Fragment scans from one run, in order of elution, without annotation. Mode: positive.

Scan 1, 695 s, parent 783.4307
270.986 10
329.027 12
555.139 3
555.221 52
783.430 100

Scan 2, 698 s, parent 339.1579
142.939 83
339.157 100

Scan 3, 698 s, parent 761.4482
91.058 12
167.055 8
299.062 14
300.063 12
301.059 11
325.235 21
535.434 100
551.249 12
761.442 7

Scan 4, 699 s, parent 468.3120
94.026 20
144.009 100
397.275 40
468.312 31

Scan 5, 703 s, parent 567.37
90.977 22
158.964 25
226.952 43
277.177 100
327.160 37
567.369 15

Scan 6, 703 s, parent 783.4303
270.985 12
273.181 6
288.997 3
329.028 14
555.222 56
783.431 100

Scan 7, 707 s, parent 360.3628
91.054 33
268.300 23
360.363 100

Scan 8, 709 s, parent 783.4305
270.986 7
273.180 6
329.028 15
555.222 56
783.431 100

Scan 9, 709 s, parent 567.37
90.977 44
144.993 5
158.964 43
226.952 81
277.177 100
313.180 7
327.160 25
362.927 5
567.370 14

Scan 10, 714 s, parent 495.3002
90.977 100
133.049 69
271.320 85
312.204 62
471.834 67
491.098 68

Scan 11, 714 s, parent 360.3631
91.054 33
268.300 23
360.364 100

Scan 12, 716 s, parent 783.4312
198.966 2
270.987 10
273.181 6
288.997 2
329.030 14
555.222 45
783.431 100

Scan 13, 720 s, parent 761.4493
299.063 6
325.236 20
535.434 100
551.250 12
761.447 7

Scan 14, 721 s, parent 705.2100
91.058 100
286.011 28
301.060 29
355.072 32
356.072 41
357.070 43
358.068 28
361.028 32
362.027 27
637.430 44

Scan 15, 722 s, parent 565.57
281.295 32
282.279 94
299.306 19
309.326 29
310.310 100
327.337 15
565.566 9

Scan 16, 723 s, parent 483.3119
159.009 100
347.293 9
397.276 65
483.312 80

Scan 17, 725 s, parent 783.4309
270.987 10
273.180 7
288.996 3
329.028 19
555.222 54
783.431 100

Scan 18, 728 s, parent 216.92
80.948 100
90.977 26

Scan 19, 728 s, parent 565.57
281.295 29
282.279 100
299.306 19
309.326 29
310.310 100
327.337 17
565.566 9

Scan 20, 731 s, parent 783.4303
270.986 10
273.180 5
288.997 2
329.027 16
555.222 54
783.430 100

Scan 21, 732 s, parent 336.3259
81.070 87
83.086 54
90.977 58
95.086 100
97.101 50
109.101 66
123.117 36
158.964 35
301.289 46
319.300 77

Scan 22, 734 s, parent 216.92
80.948 100
90.977 27

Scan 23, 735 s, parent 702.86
90.977 39
158.964 55
226.952 100
294.939 4
362.927 19
430.916 5

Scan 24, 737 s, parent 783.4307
270.986 13
273.181 7
288.997 4
329.028 20
555.222 67
783.431 100

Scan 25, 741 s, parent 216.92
80.948 100
90.977 27

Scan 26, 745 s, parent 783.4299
270.987 11
273.179 8
288.996 4
329.028 16
555.222 58
783.431 100

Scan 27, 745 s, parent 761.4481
285.243 7
325.235 20
535.434 100
551.252 10
761.446 9

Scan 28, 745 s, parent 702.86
90.977 40
158.964 49
226.952 100
294.939 5
362.927 20
430.915 4

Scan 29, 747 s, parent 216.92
80.948 100
90.977 27

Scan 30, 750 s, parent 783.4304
270.986 11
273.180 7
288.997 4
329.028 16
555.222 51
555.308 2
783.432 100

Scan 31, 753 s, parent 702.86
90.977 35
158.964 50
226.952 100
294.940 5
362.927 20
430.915 5

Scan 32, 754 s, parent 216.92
80.948 100
90.977 29

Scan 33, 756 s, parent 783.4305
270.986 13
273.181 5
329.028 17
555.221 65
555.307 3
783.431 100

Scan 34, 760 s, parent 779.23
91.058 100
285.009 33
299.061 53
300.062 45
301.059 39
355.071 39
356.071 48
357.069 49
360.030 32
361.027 37

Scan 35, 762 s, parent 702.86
90.977 40
158.964 51
226.952 100
362.927 20
430.914 4

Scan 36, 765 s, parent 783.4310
270.985 16
273.181 3
329.028 15
555.223 53
783.431 100

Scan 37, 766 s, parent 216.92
80.948 100
90.977 29

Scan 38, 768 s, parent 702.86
90.977 38
158.964 51
226.952 100
294.938 6
362.927 18
430.913 5

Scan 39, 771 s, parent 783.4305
270.986 11
273.181 6
329.028 14
555.222 67
783.431 100

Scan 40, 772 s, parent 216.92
80.948 100
90.977 28

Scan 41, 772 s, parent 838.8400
90.977 28
158.964 47
226.952 100
294.938 4
362.927 25
430.914 22

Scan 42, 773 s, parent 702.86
90.977 41
158.964 49
226.952 100
294.939 6
362.927 21
430.915 5

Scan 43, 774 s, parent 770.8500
90.977 30
158.964 46
226.952 100
294.939 5
362.927 22
430.914 8

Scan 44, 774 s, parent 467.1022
76.071 2
186.156 2
289.766 2
292.744 2
310.930 2
399.194 7
467.103 100

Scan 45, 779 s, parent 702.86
90.977 36
158.964 49
226.952 100
362.927 18
430.915 5

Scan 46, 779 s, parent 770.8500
90.977 33
158.964 49
226.952 100
294.939 6
362.927 22
430.914 11

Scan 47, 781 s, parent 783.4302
270.986 8
273.180 3
329.027 11
555.222 47
783.430 100

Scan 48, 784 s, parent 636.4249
90.977 46
158.964 47
159.968 8
226.952 81
227.955 24
228.956 18
396.216 11
438.227 9
622.343 8
636.428 100

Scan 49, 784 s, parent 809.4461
90.977 14
158.965 5
226.952 16
270.986 5
555.220 15
581.235 20
786.769 21
787.105 10
795.837 4
809.447 100

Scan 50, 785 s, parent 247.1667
124.087 100
182.956 8
183.925 11
200.966 7
223.931 24

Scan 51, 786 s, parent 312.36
84.960 12
196.962 10
216.970 11
254.931 11
263.937 12
274.954 11
288.928 26
302.946 41
306.905 13
312.362 100

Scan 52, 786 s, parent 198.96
78.997 6
97.008 20
106.992 55
125.002 100
158.003 48
176.013 19

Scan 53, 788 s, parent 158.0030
78.997 19
97.008 44
106.992 65
125.002 100

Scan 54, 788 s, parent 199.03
78.997 7
97.008 20
106.992 58
125.002 100
158.003 52
176.013 22

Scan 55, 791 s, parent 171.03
78.997 12
97.008 81
120.024 50
130.008 60
148.019 100

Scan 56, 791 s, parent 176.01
78.997 5
97.008 27
106.992 40
125.003 100
148.019 11
158.003 22
166.029 10
176.013 15

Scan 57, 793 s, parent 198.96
78.997 5
97.008 21
106.992 50
125.002 100
158.003 44
176.013 20

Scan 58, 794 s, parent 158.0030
78.997 16
97.008 43
106.992 61
125.002 100

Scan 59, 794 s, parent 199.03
78.997 6
97.008 20
106.992 52
125.002 100
158.003 47
176.013 24

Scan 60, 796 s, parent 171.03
78.997 12
97.008 81
120.024 50
130.008 60
148.019 100

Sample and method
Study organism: Pseudonitzschia
Instrument: Q-Exactive
Material: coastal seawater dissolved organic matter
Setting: coastal seawater site
Extract: unfiltered
Dataset: Pseudonitzschia Metabolomes
